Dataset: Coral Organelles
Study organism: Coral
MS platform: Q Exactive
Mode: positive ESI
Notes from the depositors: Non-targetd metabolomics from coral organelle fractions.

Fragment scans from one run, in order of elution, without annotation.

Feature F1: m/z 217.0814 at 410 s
80.9481 / 677;
90.9767 / 162;
97.0649 / 29;
217.0813 / 1000

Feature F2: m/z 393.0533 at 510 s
87.8889 / 45;
100.0989 / 44;
123.0410 / 63;
149.0237 / 63;
249.1080 / 47;
267.0602 / 654;
325.0661 / 1000;
335.1838 / 101

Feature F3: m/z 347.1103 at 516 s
80.9482 / 141;
90.9766 / 36;
123.0807 / 28;
225.8735 / 19;
256.8519 / 22;
278.8944 / 38;
347.1107 / 1000

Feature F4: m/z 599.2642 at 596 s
142.9387 / 324;
311.1267 / 1000;
599.2636 / 128

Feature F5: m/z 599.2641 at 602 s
123.0416 / 55;
142.9387 / 323;
311.1263 / 1000;
599.2605 / 119

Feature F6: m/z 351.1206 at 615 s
123.0416 / 290;
123.0804 / 74;
137.0576 / 47;
179.0678 / 130;
193.0838 / 90;
195.0994 / 45;
233.1143 / 98;
235.0940 / 300;
235.1309 / 53;
237.1102 / 157;
251.1256 / 50;
277.1404 / 51;
291.1569 / 87;
293.1364 / 1000;
293.1692 / 41;
351.1187 / 62

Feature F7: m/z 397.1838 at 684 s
109.1010 / 53;
121.0621 / 77;
123.0417 / 468;
137.0574 / 177;
165.0520 / 58;
177.0881 / 74;
179.0681 / 105;
179.1037 / 53;
181.0834 / 100;
193.0835 / 270;
195.0975 / 74;
207.0998 / 164;
209.0785 / 951;
223.0934 / 79;
237.1100 / 518;
239.0881 / 77;
249.1083 / 65;
267.1203 / 200;
283.1141 / 58;
323.1454 / 95;
365.1532 / 73;
397.1805 / 1000

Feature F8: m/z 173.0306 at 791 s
99.0034 / 107;
122.0194 / 580;
132.0037 / 163;
149.9407 / 83;
150.0144 / 1000;
173.0303 / 43

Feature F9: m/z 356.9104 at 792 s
90.9768 / 1000;
220.9348 / 650;
288.9226 / 275

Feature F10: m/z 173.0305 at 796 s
99.0034 / 107;
122.0194 / 580;
132.0037 / 176;
149.9406 / 69;
150.0143 / 1000

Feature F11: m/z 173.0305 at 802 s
99.0034 / 116;
122.0194 / 583;
132.0037 / 165;
149.9407 / 97;
150.0144 / 1000
